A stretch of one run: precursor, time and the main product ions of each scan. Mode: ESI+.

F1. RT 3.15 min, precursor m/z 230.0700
230.0702 100
225.0631 6
215.0224 27
212.1000 3
207.0533 7
197.0116 19
181.0385 5
179.0012 10
163.0268 5
160.9897 6
150.0627 14
149.0601 14
145.0165 3
106.0377 7
105.0331 51
77.0381 2

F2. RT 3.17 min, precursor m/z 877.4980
877.4985 100
875.4874 1
874.5430 2
873.5496 3
856.4937 1
188.0710 1
133.0842 1
89.0595 1

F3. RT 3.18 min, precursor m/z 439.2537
439.2493 4
437.2355 8
233.0777 100
221.1400 10
199.1275 6
188.1035 6
177.1112 9
166.0919 10
144.0775 12
133.0843 19
89.0601 25

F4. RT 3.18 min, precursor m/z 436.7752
435.2377 19
435.2010 16
428.2649 19
384.2352 9
353.2175 9
331.0880 9
301.0848 13
283.0276 20
254.1398 11
243.1504 21
235.0855 8
233.0764 25
232.1287 16
221.1386 29
199.1250 30
188.1028 35
177.1116 64
175.0988 9
166.0888 30
149.0613 14
144.0774 16
135.0950 9
134.0906 10
133.0853 93
124.0833 9
89.0604 100
87.0417 13
80.0554 11

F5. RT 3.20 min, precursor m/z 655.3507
655.3510 100
653.4111 6
653.3416 6
653.2021 4
652.4160 9
652.3512 4
652.2991 5
454.1869 5
445.2426 4
442.2690 4
377.1050 4
341.1966 4
341.1444 58
339.1726 5
339.1065 5
338.1085 21
337.2054 5
337.1058 27
325.1602 5
320.1821 4
319.1631 8
301.1610 7
233.0794 6
217.0680 11
181.0482 5
166.0850 4
148.0727 6
133.0817 5

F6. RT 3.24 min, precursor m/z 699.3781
699.3767 100
697.4402 2
697.3228 6
696.4509 9
679.3653 3
639.3650 3
486.6735 2
481.1561 2
470.3132 2
451.2413 2
434.6772 2
410.1751 2
397.1776 2
381.1688 3
373.1823 3
368.2170 2
351.1764 3
337.0911 4
336.1850 3
331.1360 2
316.1302 3
249.1218 4
246.0493 2
231.8727 3
210.0978 3
209.1376 3
180.1213 2
116.0724 3

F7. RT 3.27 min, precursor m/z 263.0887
261.1443 51
254.1088 33
247.1324 48
246.1494 35
244.1742 42
244.0373 39
241.1977 46
239.0553 58
238.9996 33
236.0912 33
231.0616 100
225.1480 51
218.1025 45
215.0223 75
209.0594 57
205.1279 52
197.0069 57
195.0441 77
194.0693 41
191.0607 36
173.0811 36
171.0905 33
156.0592 45
145.0994 62
138.0921 35
133.0285 62
105.0352 48
96.9464 52

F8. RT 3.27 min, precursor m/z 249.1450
249.1452 100
237.0945 3
237.0742 4
233.1247 3
231.1120 3
231.0937 3
227.0835 2
221.0485 3
220.0942 5
217.0389 3
215.0263 4
211.0755 2
208.1011 3
207.1060 3
201.0961 3
191.0901 3
190.9606 4
189.0856 3
155.1091 2
151.0213 3
148.1209 3
145.0968 4
139.1106 3
136.0979 3
133.1003 4
130.0770 3
117.0697 3
81.0337 3

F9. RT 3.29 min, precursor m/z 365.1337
365.1348 100
363.1768 4
363.1305 2
349.1606 2
347.1853 4
330.1717 2
327.2086 3
313.2100 2
309.2076 2
307.1506 2
294.2106 2
291.1553 4
259.1310 2
254.0353 1
251.1204 4
242.1264 2
221.1334 1
215.0230 5
209.1144 2
197.0129 3
179.0027 2
175.0350 2
167.0704 2
166.0891 2
165.0905 2
143.0835 2
140.0775 2
102.0523 2

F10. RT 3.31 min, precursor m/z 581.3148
581.3127 100
579.3940 1
579.3509 2
579.3148 2
579.2360 1
575.7393 1
566.2280 1
563.2167 1
472.1672 1
380.2214 1
373.1966 1
355.1207 1
337.1030 3
313.0754 1
300.0911 1
286.0912 3
283.0453 2
277.0987 2
269.0872 2
268.0804 16
267.1407 1
265.1425 2
233.0761 2
163.1488 1
133.0671 1
124.0370 6
120.0818 2
107.0467 3

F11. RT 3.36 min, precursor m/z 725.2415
725.2416 100
723.3746 4
722.9847 3
722.4012 11
722.3032 5
722.2275 4
721.8973 17
721.3893 13
664.2108 4
592.2212 3
499.2308 3
490.1790 3
483.2110 5
480.1752 3
452.1057 3
426.1665 4
369.2169 3
351.2149 4
331.1601 4
301.1064 3
259.1427 3
221.1351 4
208.1143 3
182.0794 3
181.0506 9
125.0643 3
114.1032 3
81.0326 4

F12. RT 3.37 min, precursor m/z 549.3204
547.3441 8
339.1068 5
338.1071 28
337.2001 5
337.1025 100
283.1754 4
276.1547 5
265.1671 5
254.1429 8
233.0793 25
232.1284 10
221.1418 8
210.1154 15
199.1267 9
188.1020 14
177.1121 28
175.0971 4
166.0891 17
144.0772 6
133.0865 30
117.0921 4
107.0701 4
89.0591 42

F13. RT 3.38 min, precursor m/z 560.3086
560.3115 100
558.3345 9
558.2164 3
557.8243 13
557.3002 7
557.2176 3
550.3172 2
549.8167 10
549.3188 7
389.1745 2
377.1331 3
337.1093 4
323.1257 3
298.1604 3
276.1561 3
232.1272 6
222.1413 2
221.1373 6
210.1175 3
188.0996 5
177.1119 4
166.0902 4
159.0985 2
144.0751 5
134.0913 2
133.0846 4
101.0579 6
89.0591 17

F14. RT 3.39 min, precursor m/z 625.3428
625.3410 100
623.3411 7
623.2789 5
623.2438 4
622.3542 4
622.0302 15
592.3123 6
592.2618 5
591.3171 7
539.9958 3
468.2378 4
467.2356 7
466.2310 10
461.7013 3
417.2152 3
413.1402 3
344.1763 4
343.1629 4
337.0988 4
317.1501 10
309.2057 5
305.1821 4
299.1388 3
251.1522 3
249.1191 3
226.1124 4
166.0867 3
151.0376 4

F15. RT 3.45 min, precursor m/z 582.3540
580.3495 24
580.2841 9
580.2401 9
579.8438 19
579.3254 24
571.8375 10
337.1735 10
337.1029 13
313.1038 10
287.1717 9
283.1854 10
267.1549 10
265.1475 13
243.1666 12
241.1399 8
221.1416 31
210.1175 10
199.1273 47
178.1168 8
177.1126 100
175.0697 8
155.0982 12
133.0851 99
131.0692 9
117.0887 9
102.0685 27
90.0657 12
89.0594 98

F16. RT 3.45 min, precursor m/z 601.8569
601.8578 100
600.2267 19
599.8776 14
599.3821 17
593.8566 54
593.3480 39
591.3668 13
590.8912 12
590.8539 13
569.3200 16
423.1590 13
407.0541 13
391.1743 12
365.1520 12
289.1062 46
287.1433 11
283.1681 12
276.1548 11
239.1433 21
233.0736 14
232.1301 17
230.1565 14
210.1147 18
177.1129 35
175.0968 16
166.0915 29
133.0862 45
89.0601 29

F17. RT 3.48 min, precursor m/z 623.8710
623.8663 100
622.0284 64
621.9023 13
621.3849 29
615.8616 26
615.3564 38
613.3745 12
612.8885 12
593.3419 24
592.3267 12
591.3148 33
468.2406 15
466.2365 19
373.1829 12
359.1553 14
343.1677 20
337.0990 14
319.1735 12
317.1507 14
313.1131 12
299.1308 13
298.1763 21
276.1615 22
210.1199 29
188.1031 19
177.1130 23
133.0863 35
89.0595 23

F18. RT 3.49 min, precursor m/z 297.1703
297.1677 62
285.1534 30
273.0994 19
225.1450 13
221.1291 11
219.0742 12
212.1267 25
211.1224 47
210.1170 13
195.0960 11
183.1049 14
183.0825 12
166.0841 12
164.1254 12
164.0676 17
149.0581 19
144.0819 11
140.0698 11
135.1161 10
134.0895 12
127.0970 27
126.0925 100
125.0825 78
124.0762 68
117.0685 17
110.0581 19
107.0510 18
83.0846 68

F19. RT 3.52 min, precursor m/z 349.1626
349.1618 100
347.1920 19
333.2072 12
333.1679 14
331.1858 9
313.1669 12
311.2159 8
305.1268 8
304.1290 9
303.1325 33
301.1188 16
283.1040 18
281.1440 8
275.2019 9
258.1320 14
257.1300 40
244.0964 8
230.1400 9
219.1273 8
185.1477 8
185.0696 9
181.0548 10
164.0425 9
147.1180 8
141.9815 10
131.0840 20
125.0638 8
107.0506 10

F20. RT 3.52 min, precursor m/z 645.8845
645.8905 61
644.2874 14
643.9432 16
643.3745 17
643.2038 14
637.3824 29
635.3959 24
634.9044 15
516.3057 14
349.1607 16
337.1055 100
335.1864 22
327.2039 17
317.7005 18
317.1449 16
267.1554 15
249.1087 15
221.1383 48
188.0987 24
181.0466 15
177.1137 34
155.1018 21
152.0466 13
151.0421 15
149.0595 22
143.1058 13
133.0854 46
89.0589 48

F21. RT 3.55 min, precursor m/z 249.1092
249.1099 100
239.0647 5
237.0284 5
236.2604 9
233.1920 6
233.1180 6
217.0927 6
215.0212 18
202.9883 4
202.1675 4
197.0126 5
193.0545 5
187.1062 5
166.0917 6
165.0197 5
162.1015 5
161.0905 4
161.0651 7
156.0896 4
145.1139 8
125.1031 8
120.0830 18
112.9922 4
111.0404 5
109.1004 6
107.0821 5
86.0975 5
77.0403 7

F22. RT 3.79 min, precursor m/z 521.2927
521.2935 100
519.2867 11
518.3345 3
518.2891 6
503.3070 2
501.3165 5
498.5014 4
472.6865 3
456.3260 3
455.3158 2
445.2225 3
429.1387 3
406.1938 2
313.0891 3
293.1412 4
285.0765 2
261.1160 3
259.1168 3
251.1779 3
203.1755 2
201.1609 2
187.1504 2
179.0911 4
177.0873 3
173.1267 2
130.0972 3
120.0787 3
84.0471 2

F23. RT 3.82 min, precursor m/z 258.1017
249.0653 20
248.1286 22
240.1221 17
238.0862 21
233.0367 17
220.0343 28
216.0290 24
215.0252 93
214.9942 27
209.0667 15
199.0652 25
197.0134 77
196.9731 19
185.0436 15
179.9917 17
179.0042 42
166.0641 31
165.0788 19
164.0788 96
163.0759 100
150.0169 14
137.1306 13
136.0757 16
123.0772 14
123.0409 25
122.1055 15
109.0627 18
105.0303 77

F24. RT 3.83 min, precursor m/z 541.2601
541.2629 100
539.3397 3
539.2856 9
538.3094 4
525.2167 3
511.2006 3
507.5032 6
498.4958 5
489.3599 5
422.2071 3
420.2239 2
419.2203 3
397.1520 2
337.1074 4
305.1669 4
303.1528 3
303.1292 4
279.1604 3
278.1435 2
261.1131 2
259.9395 2
205.0859 2
192.0847 4
177.1141 3
171.1125 3
149.0563 2
133.0834 3
129.0891 33

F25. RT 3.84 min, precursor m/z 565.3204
565.3193 100
563.3970 3
563.3502 8
563.3137 3
563.2480 2
562.3619 3
562.3172 4
549.1711 2
520.1866 2
517.7580 2
493.3193 2
407.2480 2
393.6580 2
372.1674 2
371.1482 3
352.1474 1
339.1254 2
338.1050 6
337.1062 16
331.1632 2
326.1361 2
281.1392 2
261.1098 4
261.0809 2
247.0787 2
225.1224 1
197.0166 2
149.0560 3

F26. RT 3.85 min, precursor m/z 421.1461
421.1477 100
419.3134 1
419.2408 6
419.1949 2
405.2216 1
405.1422 1
404.2095 1
403.6513 1
403.2508 2
395.1530 1
393.2065 1
386.2746 1
378.1446 1
369.2599 1
357.2200 1
333.1043 1
332.6856 1
322.2279 1
293.1281 1
291.1807 1
262.1177 1
256.0989 1
193.1441 1
192.0756 1
180.1124 1
177.0501 1
149.1332 1
127.0746 1

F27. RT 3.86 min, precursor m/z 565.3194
565.3185 100
563.3376 12
563.3125 10
563.2493 4
562.3456 4
562.3055 4
549.3409 3
545.3273 3
538.8851 3
519.2318 3
507.5502 3
463.2549 3
453.2472 4
446.2880 3
338.1048 6
337.1051 23
325.1774 5
324.1989 4
323.0980 3
271.1579 3
250.1163 3
184.0777 3
177.1066 5
160.0809 3
150.0639 16
149.0592 34
133.0846 5
89.0611 13

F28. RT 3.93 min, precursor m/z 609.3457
609.3461 100
607.3881 2
607.3359 4
607.2676 4
606.3080 2
592.3862 2
591.3589 3
507.2816 2
417.1011 2
393.0591 2
377.0832 2
375.1603 3
369.2216 6
369.0757 2
365.1422 2
347.1564 2
327.1486 2
325.1622 2
309.2113 2
303.1705 4
297.0822 2
261.1165 2
257.1798 2
179.0622 2
177.1083 3
150.0613 2
149.0595 23
133.0957 2

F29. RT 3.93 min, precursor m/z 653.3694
653.3730 100
650.4162 4
650.2823 4
417.1823 6
338.1077 19
337.1054 91
301.1607 4
261.1099 6
149.0596 6
109.1029 4

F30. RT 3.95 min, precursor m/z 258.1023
258.1029 100
255.0515 3
240.1337 5
238.0477 4
218.0730 4
217.0251 3
216.0282 6
215.0225 55
211.0341 3
209.0642 9
206.0874 10
198.0147 5
197.0845 22
197.0127 29
191.0582 11
179.0020 19
173.0508 4
171.0326 3
166.0548 4
165.0809 3
164.0790 27
163.0765 24
160.9901 11
136.0556 3
117.0911 6
116.9664 2
106.0366 11
105.0332 21

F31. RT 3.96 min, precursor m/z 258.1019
258.1015 100
255.0561 2
241.1342 2
240.1324 6
239.1280 4
215.0226 23
211.0602 1
209.0657 6
206.0892 11
198.0152 2
197.0826 22
197.0114 21
191.0607 3
185.0650 1
179.0027 11
165.0778 2
164.0777 18
163.0761 27
160.9922 3
157.0544 2
145.0688 2
123.0464 1
118.0943 3
117.0900 7
106.0365 3
105.0326 15
95.0500 1

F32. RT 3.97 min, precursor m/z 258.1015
258.1010 100
240.1296 6
239.1343 3
233.0342 2
219.0111 2
216.0258 3
215.0224 43
209.0679 7
206.0880 16
198.0159 6
197.0833 28
197.0118 32
191.0587 4
189.0419 2
179.0018 23
165.0786 3
164.0795 18
163.0759 22
160.9916 7
145.0714 5
118.0951 4
117.0905 10
106.0375 2
105.0334 26

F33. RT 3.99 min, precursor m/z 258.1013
258.1008 100
241.1398 2
240.1301 7
239.1271 3
233.0343 2
215.0217 25
209.0697 3
207.0565 1
206.0860 10
198.0142 3
197.0848 15
197.0122 20
191.0620 3
185.0654 1
179.9971 2
179.0018 13
177.0714 1
173.0504 2
166.0595 2
164.0795 17
163.0751 20
160.9908 8
154.0767 1
145.0698 3
118.0945 5
117.0913 7
106.0352 3
105.0337 16

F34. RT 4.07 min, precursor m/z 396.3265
396.3263 100
394.1168 1
383.3174 1
382.3121 3
378.2746 2
377.2773 8
361.1988 1
360.2565 2
359.2690 3
337.0522 1
279.1214 1
253.1975 1
245.1902 1
245.1140 1
235.1340 1
232.2044 1
215.0278 1
209.8241 1
206.1885 2
203.1452 1
169.1083 1
165.0906 1
151.0735 1
149.0589 2
147.0805 1
143.0863 1
133.0957 1
128.0628 1

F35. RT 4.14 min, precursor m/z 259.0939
259.0936 100

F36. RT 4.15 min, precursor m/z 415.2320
415.2358 100
413.3248 9
413.2583 6
413.2201 6
412.3270 8
399.1977 8
397.2099 8
381.1607 6
326.1526 7
307.1223 7
293.2167 7
263.0768 6
261.1092 47
259.0908 16
235.1420 6
227.1257 16
221.1221 8
213.1101 7
203.0921 8
175.1187 6
171.1111 11
159.1152 6
153.0911 9
149.0585 13
127.1131 11
125.0973 20
109.1032 8
107.0824 8

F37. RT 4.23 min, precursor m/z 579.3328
579.3350 100
577.3800 2
577.3320 5
577.2080 2
576.3686 2
559.2889 2
558.2497 1
523.2127 1
506.3130 2
501.2331 2
388.2440 1
377.2332 2
366.1332 3
339.1087 5
338.1079 11
337.1052 7
310.1414 1
301.1532 2
267.1564 4
265.1412 2
262.1143 4
261.1056 7
227.1062 1
208.0878 1
171.1156 2
168.1129 1
152.0689 2
123.9724 2

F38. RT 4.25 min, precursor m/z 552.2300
550.3428 8
550.2994 13
549.3671 12
549.3196 9
547.2233 42
531.2159 13
530.2232 22
529.2096 100
512.2157 14
511.1962 20
494.1897 10
493.1880 20
455.3520 12
449.2531 24
431.2495 41
414.2427 17
413.2402 71
397.2604 9
396.2332 8
395.2306 20
337.0995 10
303.1099 8
302.1736 7
219.1742 7
184.0689 8
159.1157 7
121.1033 9
117.0736 7

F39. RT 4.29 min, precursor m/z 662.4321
662.4288 40
660.3936 4
660.3306 6
659.5462 5
645.3996 7
417.1702 5
351.2086 7
351.1702 5
349.1983 9
338.1059 4
337.1042 23
321.2068 4
249.1737 6
211.1131 6
183.1226 5
177.1170 6
144.1088 6
143.1071 100
133.0836 11
119.0857 5
89.0602 10

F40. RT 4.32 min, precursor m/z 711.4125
711.4131 100
708.4713 6
708.3538 3
595.3184 4
569.2740 3
529.3105 3
488.2474 3
476.1704 3
389.6779 3
385.1619 4
383.1675 3
369.2240 4
368.1149 5
367.2298 4
367.1135 14
367.0814 3
365.1342 13
353.2287 3
351.2120 4
347.7120 3
341.1035 3
337.1064 7
321.1406 3
245.1245 3
191.0773 3
143.1051 4
137.0547 4
129.0933 3

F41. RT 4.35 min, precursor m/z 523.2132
523.2172 100
521.3246 25
521.1987 9
520.3457 7
520.2950 9
504.3421 6
503.3082 10
498.4935 8
471.2673 6
464.3148 7
463.1986 25
343.1471 7
332.0970 7
291.1689 8
283.1321 14
269.1075 7
201.1244 16
185.1326 10
184.1181 9
183.1144 8
183.0967 6
173.0948 10
167.1079 6
164.0774 11
145.0924 6
143.0835 11
117.0685 12
95.0529 7

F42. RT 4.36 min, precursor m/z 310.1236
310.1256 16
293.2112 7
279.0833 12
254.0629 26
223.0161 20
198.0004 12
184.9673 11
168.9543 5
167.9589 5
166.9559 100
118.0324 28
116.0163 44
100.0213 58
82.9902 4

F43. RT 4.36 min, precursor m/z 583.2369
583.2401 100
581.3671 6
581.3390 6
581.2899 5
581.2191 4
580.3384 7
580.2633 5
524.2142 9
523.2151 17
481.2152 4
463.1905 7
417.2593 3
403.1711 12
379.2552 4
337.1042 9
283.1309 7
267.1576 8
261.1470 5
253.1790 4
245.1368 3
201.1248 7
197.0051 3
168.0974 4
157.1048 5
144.0889 7
143.0866 12
128.0622 8
117.0707 6

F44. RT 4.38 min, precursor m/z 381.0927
381.0975 100
379.2996 14
379.2433 21
379.2130 56
365.2454 11
364.2157 12
363.3071 14
361.2709 11
345.2340 12
345.2021 10
322.1937 12
295.0384 10
293.1555 13
288.1679 12
261.1236 10
248.0843 11
241.1319 11
233.0785 40
224.1358 14
199.1138 15
193.1545 11
159.1229 19
146.0610 11
145.1003 10
138.0747 10
128.0602 11
122.1105 10
109.1019 11

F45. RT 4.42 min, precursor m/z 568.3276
568.3290 100
566.3666 8
566.2970 6
565.3649 22
565.3098 10
550.3197 6
547.3248 3
545.0030 4
524.2928 4
505.9260 4
437.1984 4
435.2597 4
382.6837 4
341.2013 4
337.1030 7
335.2219 3
333.1224 4
331.1831 6
319.1572 4
293.1062 5
261.1071 5
251.0821 4
250.1056 4
219.0833 4
205.0712 7
199.1454 5
157.1012 4
149.0582 4

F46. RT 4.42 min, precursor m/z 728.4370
728.4346 100
726.4174 47
713.4412 11
707.3329 10
668.6390 10
630.3272 9
605.3477 9
604.3561 21
545.3455 12
531.3307 9
489.2080 10
480.2774 15
480.2213 11
479.2694 38
478.2676 38
472.3181 10
420.2538 11
419.2025 10
418.2491 16
367.1768 11
353.2242 9
343.1725 10
337.1010 18
315.1929 12
303.1245 10
295.1893 10
197.0134 13
111.0462 10

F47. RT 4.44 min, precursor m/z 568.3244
568.3293 100
566.3676 21
565.3674 39
551.3812 8
551.3196 7
551.2839 9
547.3622 6
535.2279 5
501.2448 6
499.3526 7
464.7319 7
449.2784 8
426.0580 7
380.1670 8
361.1986 8
337.0543 7
327.0943 7
261.1045 6
255.2140 6
225.1065 5
202.1272 6
197.1373 7
169.0471 6
155.0557 6
126.0294 6
125.0764 5
111.0786 7
107.0852 8

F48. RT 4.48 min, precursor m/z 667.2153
354.1037 23
353.0987 100
338.1045 11
337.1053 58

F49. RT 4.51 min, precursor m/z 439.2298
439.2308 100
437.3346 6
437.2940 17
437.2328 16
436.2555 9
425.2569 6
419.2620 8
417.1268 5
401.2836 6
387.2564 5
378.1965 5
339.2279 7
331.0013 5
313.1849 5
267.2003 9
261.1012 8
251.1196 5
239.1538 5
235.1296 6
233.0800 7
225.0235 5
201.0196 5
197.0110 5
187.0640 5
173.0930 6
129.0422 6
121.1040 6
121.0631 8

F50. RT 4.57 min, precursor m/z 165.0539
165.0526 100
143.0787 10
138.1292 3
124.0889 4
122.0325 6
121.0290 24
106.0352 12
105.0327 16
84.9606 4
81.0712 4

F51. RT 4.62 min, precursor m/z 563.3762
563.3765 100
561.4020 1
561.3343 6
561.2675 2
560.3159 2
543.2881 2
529.3017 2
505.2422 1
447.2679 1
431.3118 1
413.3017 2
387.2282 2
373.2206 2
368.9440 1
337.1032 3
321.1740 2
287.1766 2
275.1685 1
261.1489 2
261.1085 2
253.0443 2
227.1320 1
190.1188 1
189.0926 1
132.0789 1
125.0972 3
123.0776 2
84.0815 2

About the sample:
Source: Homo sapiens
MS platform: maXis
Material: feces
Data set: Danone fermentation study
